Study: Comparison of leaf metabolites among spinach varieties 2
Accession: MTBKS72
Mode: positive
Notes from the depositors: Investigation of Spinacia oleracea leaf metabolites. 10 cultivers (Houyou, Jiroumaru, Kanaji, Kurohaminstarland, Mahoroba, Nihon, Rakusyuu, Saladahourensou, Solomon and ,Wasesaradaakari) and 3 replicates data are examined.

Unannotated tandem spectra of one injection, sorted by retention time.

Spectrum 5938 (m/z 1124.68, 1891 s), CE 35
Mass	RelativeIntensity [%]
1106.69	26
1105.67	16
1096.67	4
1095.65	2
1067.64	1
1066.65	100
1065.67	69
1062.81	1
1038.81	4
1037.76	2
995.67	6
994.58	6
949.69	1
899.55	2
898.54	1
864.59	2
863.55	2

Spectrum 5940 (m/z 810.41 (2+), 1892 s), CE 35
Mass	RelativeIntensity [%]
1223.71	1
1222.57	4
1221.55	7
1166.59	2
1165.57	10
1164.57	18
1066.52	4
1065.54	7
995.59	2
994.60	2
801.70	3
794.57	1
793.56	6
792.78	2
788.78	5
787.96	10
780.51	2
737.47	11
736.60	100
728.14	5
727.41	2
722.97	5
722.37	6
681.73	1
680.91	5
680.05	45
671.12	2
666.58	9
665.88	7
626.41	2
611.66	2
555.34	2
538.35	2
456.28	2
439.36	1
308.39	3

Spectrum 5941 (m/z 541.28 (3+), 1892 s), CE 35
Mass	RelativeIntensity [%]
737.41	7
736.75	100
680.16	6
627.29	1
626.24	1
583.01	2
526.01	5
519.79	1
509.81	9
498.05	4
491.53	12
482.28	1
475.08	1
456.14	1

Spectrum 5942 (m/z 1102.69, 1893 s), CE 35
Mass	RelativeIntensity [%]
1084.63	27
1083.57	20
1074.61	2
1073.47	3
1044.43	12
1043.40	11
989.71	4
988.53	3
971.55	5
970.46	5
893.40	5
892.44	12
891.44	5
875.58	4
874.77	2
859.45	2
834.36	5
745.37	2
666.39	45
665.33	100
648.42	15
647.32	34
633.20	3
632.20	2
608.41	5
607.30	9
598.50	4
536.27	3
514.26	3
504.33	6
487.30	3
486.33	15
485.35	20
391.38	3
372.25	3
339.20	5

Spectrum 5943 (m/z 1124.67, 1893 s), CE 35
Mass	RelativeIntensity [%]
1106.67	23
1105.66	20
1096.65	3
1095.56	3
1067.64	1
1066.62	100
1065.63	81
1062.72	2
1061.79	1
1038.67	4
1037.69	3
995.71	7
994.67	6
898.53	2
864.53	2
863.47	2

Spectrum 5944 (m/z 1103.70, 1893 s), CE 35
Mass	RelativeIntensity [%]
1085.60	49
1084.67	6
1075.48	3
1045.51	42
1044.37	7
990.62	7
989.99	6
972.69	7
894.46	6
893.58	17
892.64	9
876.48	9
859.50	4
835.18	8
715.03	4
667.46	84
666.37	100
665.49	56
649.42	17
648.36	23
647.22	14
634.39	7
633.56	4
609.44	5
608.64	15
607.12	3
599.50	4
537.43	5
505.39	8
487.33	13
486.35	22
485.42	14
373.20	4
357.32	4
340.51	8
339.44	6

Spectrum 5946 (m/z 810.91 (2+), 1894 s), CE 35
Mass	RelativeIntensity [%]
1358.60	1
1223.59	1
1222.67	3
1221.61	7
1166.67	2
1165.58	10
1164.45	16
1067.68	1
1066.49	4
1065.54	6
995.51	1
994.47	5
801.60	4
794.67	2
793.95	1
793.28	8
789.06	2
788.12	21
780.27	2
737.46	8
736.56	100
728.42	1
727.79	5
723.53	2
722.67	11
682.37	1
681.03	5
680.10	45
671.00	2
666.91	1
666.13	13
555.35	2
538.22	2
439.32	2
421.21	1
308.30	3

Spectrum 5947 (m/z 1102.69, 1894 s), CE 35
Mass	RelativeIntensity [%]
1084.63	26
1083.71	19
1074.19	3
1044.45	19
1043.40	16
989.58	4
988.67	4
971.51	7
970.51	5
893.46	6
892.36	9
891.38	3
874.60	3
834.61	3
833.79	3
745.47	6
666.41	73
665.33	100
648.34	22
647.32	27
637.39	3
633.40	3
632.21	4
608.40	7
607.30	9
598.26	4
536.34	4
505.41	3
504.35	5
487.39	3
486.40	20
485.34	17
391.31	3
357.30	3
340.30	2
339.19	9

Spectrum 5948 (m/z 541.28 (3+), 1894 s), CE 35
Mass	RelativeIntensity [%]
737.49	9
736.76	100
680.41	6
626.38	1
583.44	1
582.60	1
529.57	1
525.86	6
509.83	9
498.03	4
491.53	14
456.24	1
404.96	1

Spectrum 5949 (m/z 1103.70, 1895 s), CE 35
Mass	RelativeIntensity [%]
1085.67	54
1084.98	9
1075.57	8
1045.52	41
1044.42	6
990.10	12
972.31	14
894.54	8
893.44	18
892.44	6
876.72	4
873.96	4
861.51	3
746.47	4
667.37	78
666.32	100
665.41	56
649.36	28
648.31	37
647.36	13
632.95	7
609.27	10
608.29	7
600.40	4
579.61	3
506.33	5
504.36	9
488.28	5
487.40	15
486.28	33
485.31	16
392.38	6
373.32	6
357.40	4
340.18	5
339.34	9

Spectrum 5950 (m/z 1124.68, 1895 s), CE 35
Mass	RelativeIntensity [%]
1106.64	27
1105.64	13
1096.72	4
1095.68	2
1067.62	1
1066.62	100
1065.71	64
1062.69	1
1038.70	3
1037.81	3
995.61	8
994.60	5
949.74	1
898.60	1
882.59	1
864.54	2
863.49	2

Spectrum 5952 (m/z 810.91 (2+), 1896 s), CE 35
Mass	RelativeIntensity [%]
1358.68	1
1223.67	1
1222.55	3
1221.61	6
1166.50	2
1165.53	9
1164.52	17
1136.74	1
1066.53	3
1065.45	7
995.54	2
994.45	4
801.84	5
794.10	4
793.21	6
789.03	2
788.13	19
780.50	2
779.76	1
736.64	100
728.48	1
727.78	5
722.65	15
714.14	1
681.56	1
680.15	56
671.91	1
671.29	1
666.95	2
666.06	14
626.44	1
538.34	1
478.35	1
456.25	2
421.27	1
308.25	3

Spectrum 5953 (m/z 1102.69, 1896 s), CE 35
Mass	RelativeIntensity [%]
1084.67	49
1083.55	8
1074.63	6
1073.72	3
1044.44	15
1043.55	6
989.56	5
971.47	8
970.32	2
893.37	5
892.37	13
891.41	7
875.57	3
860.41	2
835.40	3
834.22	3
746.34	3
745.15	7
666.26	100
665.25	91
648.37	26
647.33	28
633.46	4
632.41	4
608.28	7
607.44	11
599.47	2
505.40	4
504.21	4
487.38	4
486.31	29
485.34	19
391.35	3
372.27	3
357.18	2
339.19	10

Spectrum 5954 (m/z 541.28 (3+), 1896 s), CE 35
Mass	RelativeIntensity [%]
736.79	100
680.20	4
582.81	2
525.92	5
509.91	7
498.07	4
491.52	11
456.30	1

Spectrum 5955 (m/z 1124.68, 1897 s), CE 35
Mass	RelativeIntensity [%]
1106.65	25
1105.68	9
1096.69	4
1095.65	2
1067.58	2
1066.63	100
1065.64	43
1062.68	2
1061.77	1
1038.62	3
995.64	8
994.58	4
899.63	1
898.57	1
864.51	1
863.56	2

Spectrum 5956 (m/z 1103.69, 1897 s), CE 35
Mass	RelativeIntensity [%]
1085.69	62
1084.76	6
1075.42	4
1045.56	32
1044.75	6
990.28	8
972.63	7
972.00	5
894.35	4
893.36	24
892.42	11
834.42	6
747.41	5
746.29	5
667.31	76
666.31	100
665.30	40
649.38	23
648.23	26
647.32	15
634.35	6
618.42	5
617.47	3
609.37	4
608.36	12
607.37	8
516.30	4
515.22	3
487.36	15
486.29	19
485.28	15
391.43	3
373.40	3
372.41	4
340.34	9
339.00	11

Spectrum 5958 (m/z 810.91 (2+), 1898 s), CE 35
Mass	RelativeIntensity [%]
1360.75	1
1358.66	2
1223.72	1
1222.60	5
1221.61	9
1166.75	3
1165.67	10
1164.62	22
1067.49	1
1066.58	4
1065.48	9
995.48	3
994.47	3
801.71	3
793.85	5
793.17	7
789.05	2
788.15	24
764.12	2
737.48	15
736.58	100
728.68	2
727.67	6
723.11	10
722.36	8
681.02	8
680.07	54
666.98	2
666.01	13
609.40	2
555.18	2
538.28	2
456.36	2
439.24	3
421.26	3
308.27	3

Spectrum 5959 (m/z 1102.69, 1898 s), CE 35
Mass	RelativeIntensity [%]
1084.59	39
1083.65	13
1074.66	4
1044.37	25
1043.29	4
989.56	4
971.53	6
970.56	3
923.29	2
893.42	8
892.42	16
891.32	5
874.83	5
860.66	2
834.54	2
745.22	2
666.28	79
665.33	100
648.35	25
647.29	30
633.54	2
632.34	5
608.33	7
607.28	8
599.36	4
598.39	3
536.43	4
514.44	3
505.31	2
504.36	4
487.30	5
486.26	20
485.31	22
391.30	2
372.23	3
339.17	7

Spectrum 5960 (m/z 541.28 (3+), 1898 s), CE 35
Mass	RelativeIntensity [%]
736.77	100
680.15	6
626.39	1
583.10	2
533.40	1
525.66	6
510.48	2
509.77	9
498.00	4
491.68	11
491.07	4
482.28	2
456.21	1
453.92	1
405.01	2

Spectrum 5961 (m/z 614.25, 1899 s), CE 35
Mass	RelativeIntensity [%]
605.14	20
604.44	10
597.00	46
596.09	100
581.39	44
571.24	20
567.07	30
560.85	13
559.27	15
556.26	10
548.29	16
540.74	15
540.01	32
539.10	29
525.26	20
461.36	10
457.15	19
456.37	20
452.48	48
451.61	79
450.35	32
448.34	48
446.49	11
439.11	47
415.45	17
414.38	10
413.38	10
400.25	43
399.33	9
398.33	33
397.28	15
367.34	26
366.32	14
262.30	12
225.17	15
195.22	11

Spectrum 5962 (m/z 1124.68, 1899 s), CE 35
Mass	RelativeIntensity [%]
1106.65	27
1105.63	14
1096.67	4
1095.66	2
1067.74	2
1066.63	100
1065.65	62
1062.91	2
1038.73	4
1037.70	2
995.62	6
994.62	5
949.75	1
899.55	1
898.57	1
864.60	2
863.52	2

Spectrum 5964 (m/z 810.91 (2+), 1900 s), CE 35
Mass	RelativeIntensity [%]
1223.63	1
1222.62	3
1221.66	6
1166.66	2
1165.54	9
1164.51	17
1136.62	1
1066.50	4
1065.53	9
995.45	2
994.45	5
801.66	2
794.54	1
793.94	3
793.26	8
789.00	3
788.11	20
780.17	2
737.45	14
736.59	100
728.44	2
727.69	4
723.03	7
722.38	6
714.53	1
680.99	7
680.01	48
671.40	2
667.03	2
666.05	12
609.33	1
538.32	2
456.17	2
439.16	2
421.44	1
308.07	2

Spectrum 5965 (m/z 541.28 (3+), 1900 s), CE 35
Mass	RelativeIntensity [%]
1222.70	1
736.82	100
680.25	4
626.32	2
582.99	1
525.81	5
509.81	8
498.20	3
491.55	13
482.51	2
456.20	1
453.90	1

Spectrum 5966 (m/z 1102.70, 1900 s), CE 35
Mass	RelativeIntensity [%]
1084.66	45
1083.58	15
1074.45	3
1044.56	18
1043.71	12
989.39	7
988.64	3
971.58	7
970.57	4
893.47	8
892.37	13
891.26	4
875.47	3
874.52	2
835.09	3
746.34	4
745.30	3
666.31	100
665.24	99
648.40	27
647.34	28
633.36	2
632.55	3
619.62	3
608.27	8
607.32	11
599.50	4
598.43	3
537.25	2
536.22	4
505.27	4
504.36	6
486.32	19
485.35	24
391.25	3
339.29	9

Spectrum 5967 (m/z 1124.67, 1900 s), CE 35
Mass	RelativeIntensity [%]
1106.68	27
1105.65	15
1096.71	4
1095.55	3
1067.59	1
1066.60	100
1065.65	69
1062.69	2
1038.70	5
1037.64	2
995.60	7
994.59	5
949.65	1
899.65	1
864.66	2
863.45	2

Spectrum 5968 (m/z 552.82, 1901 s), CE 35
Mass	RelativeIntensity [%]
547.24	26
543.83	30
542.03	100
538.92	25
538.13	12
536.29	19
535.07	12
533.62	48
529.43	36
519.65	21
518.41	14
510.62	12
504.92	24
500.33	13
498.70	15
497.98	12
496.14	38
482.21	14
481.32	30
473.79	16
471.94	15
468.14	52
457.13	43
454.66	14
451.75	18
451.15	28
439.08	58
432.35	14
425.74	29
407.44	14
405.78	20
325.29	13
324.21	31
242.99	17
228.29	13
210.08	15

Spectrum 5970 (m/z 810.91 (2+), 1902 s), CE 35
Mass	RelativeIntensity [%]
1359.63	1
1358.75	1
1223.70	1
1222.66	3
1221.61	7
1166.81	1
1165.62	8
1164.55	17
1136.57	1
1066.54	4
1065.54	7
994.38	4
801.74	5
793.98	3
793.22	8
788.65	10
787.86	11
780.39	2
779.45	1
737.43	12
736.58	100
728.52	2
727.67	4
723.60	2
722.65	12
680.53	23
679.86	30
671.26	1
666.57	9
665.94	8
555.32	1
538.05	2
456.27	3
439.28	1
308.19	2

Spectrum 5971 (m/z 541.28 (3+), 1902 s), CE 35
Mass	RelativeIntensity [%]
736.79	100
680.55	2
679.87	1
583.00	3
525.78	6
509.85	9
498.03	3
491.56	10
489.80	1
475.05	1
456.11	1

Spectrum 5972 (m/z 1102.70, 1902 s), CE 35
Mass	RelativeIntensity [%]
1084.80	35
1084.20	7
1083.47	14
1074.43	5
1044.53	27
1043.51	9
989.59	5
988.33	3
971.52	9
893.28	7
892.41	10
891.51	6
874.45	3
835.29	4
834.34	4
746.39	5
745.32	2
666.43	99
665.35	100
648.36	37
647.38	33
632.50	4
608.37	9
607.41	10
599.42	3
598.46	3
536.34	2
514.26	3
505.15	4
504.31	8
487.28	7
486.37	20
485.39	20
391.35	4
372.39	3
339.34	8

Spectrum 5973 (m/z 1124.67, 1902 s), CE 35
Mass	RelativeIntensity [%]
1106.72	28
1105.82	12
1096.82	3
1095.78	2
1066.71	100
1065.77	64
1062.74	1
1038.71	4
1037.73	2
995.72	8
994.64	4
949.72	1
899.72	2
898.70	1
864.54	2
863.55	2

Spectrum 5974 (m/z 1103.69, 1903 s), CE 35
Mass	RelativeIntensity [%]
1085.84	34
1085.22	22
1045.48	39
1044.26	10
990.35	9
972.44	5
971.56	5
894.54	12
893.48	19
892.41	5
877.52	6
861.65	5
860.51	4
747.37	4
746.38	7
667.35	100
666.30	90
665.40	51
649.29	36
648.34	36
647.37	13
638.69	6
633.49	3
620.29	6
609.51	14
608.31	14
607.33	7
537.29	5
506.26	4
488.22	7
487.28	14
486.35	25
485.36	11
392.51	5
340.33	11
339.21	9

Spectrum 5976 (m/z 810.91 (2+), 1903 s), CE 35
Mass	RelativeIntensity [%]
1358.72	1
1222.66	4
1221.52	7
1166.54	3
1165.55	9
1164.57	19
1066.48	5
1065.50	7
995.44	2
994.41	5
801.69	7
795.26	1
794.06	3
793.20	7
788.57	9
787.90	14
737.40	13
736.56	100
728.48	2
727.76	6
723.49	3
722.60	15
682.41	2
681.07	3
680.10	47
671.29	1
667.02	2
666.08	14
657.69	1
628.91	1
555.38	2
538.27	1
456.38	2
439.30	2
421.35	2
308.14	3

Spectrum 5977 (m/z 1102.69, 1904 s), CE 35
Mass	RelativeIntensity [%]
1084.57	26
1083.67	16
1074.60	3
1044.38	16
1043.33	8
989.46	4
988.51	2
971.52	5
970.38	3
893.44	4
892.36	8
891.46	6
874.61	2
859.48	2
835.48	2
746.29	3
745.29	3
666.33	70
665.38	100
648.41	15
647.37	28
633.45	2
632.30	3
608.40	5
607.38	9
599.31	2
536.07	3
514.35	3
504.35	5
487.27	3
486.36	17
485.36	17
391.39	3
372.30	3
357.23	3
339.27	7

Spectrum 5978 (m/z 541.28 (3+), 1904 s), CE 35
Mass	RelativeIntensity [%]
1222.60	1
736.88	100
680.22	4
626.32	1
583.17	2
526.02	5
509.92	8
498.37	3
497.75	2
491.53	11
482.23	1
474.83	1
453.93	2

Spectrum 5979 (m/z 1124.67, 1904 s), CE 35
Mass	RelativeIntensity [%]
1106.67	25
1105.70	19
1096.66	4
1095.72	3
1067.56	1
1066.64	100
1065.67	88
1062.79	2
1038.75	5
1037.63	3
995.65	7
994.67	7
949.69	1
948.66	1
899.71	1
898.63	2
864.51	2
863.56	2

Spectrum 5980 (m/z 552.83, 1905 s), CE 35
Mass	RelativeIntensity [%]
543.30	41
541.96	92
540.85	36
539.62	27
538.48	24
537.76	94
536.40	72
533.79	86
529.40	35
528.75	27
520.14	26
518.08	26
511.09	27
508.37	31
504.33	31
503.50	27
496.27	24
489.03	22
481.94	26
481.20	100
475.26	22
468.33	21
466.40	32
457.16	99
451.36	63
446.04	36
443.12	22
438.68	29
437.52	25
426.20	73
417.61	50
411.19	22
325.90	21
315.19	21
211.16	30
210.17	22

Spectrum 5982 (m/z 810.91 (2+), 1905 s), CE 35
Mass	RelativeIntensity [%]
1223.56	2
1222.57	6
1221.50	14
1166.63	3
1165.62	21
1164.54	31
1067.55	2
1066.57	6
1065.52	12
995.51	4
994.39	8
801.66	9
794.45	2
793.73	8
792.92	10
789.02	5
788.14	39
780.36	3
738.05	2
737.01	77
736.37	100
728.15	10
727.42	3
723.47	4
722.60	21
680.93	9
680.07	81
671.47	3
666.06	24
611.56	2
609.36	3
555.44	2
538.29	3
456.18	3
439.30	2
308.29	4

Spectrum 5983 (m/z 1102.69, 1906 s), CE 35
Mass	RelativeIntensity [%]
1084.59	26
1083.63	19
1074.63	2
1044.57	15
1043.53	13
989.38	6
988.54	3
971.43	6
970.43	3
893.39	6
892.43	8
891.43	6
875.37	4
874.53	2
834.39	3
746.16	3
745.34	4
712.47	2
666.33	61
665.30	100
648.32	19
647.32	30
632.44	4
608.43	7
607.28	11
598.24	4
536.30	3
514.34	3
504.34	4
487.42	2
486.28	14
485.36	24
391.28	3
372.27	3
357.24	3
339.17	6

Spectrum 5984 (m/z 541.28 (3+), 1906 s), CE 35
Mass	RelativeIntensity [%]
737.48	11
736.75	100
680.30	6
626.37	2
582.97	2
525.96	9
509.89	12
498.31	4
491.58	14
482.27	2
453.87	1

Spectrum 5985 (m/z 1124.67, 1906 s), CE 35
Mass	RelativeIntensity [%]
1106.73	30
1105.67	16
1096.64	4
1095.66	3
1067.61	2
1066.67	100
1065.79	91
1062.75	2
1038.61	5
1037.59	2
995.66	9
994.60	7
949.69	1
899.57	2
898.65	2
864.59	3
863.50	3
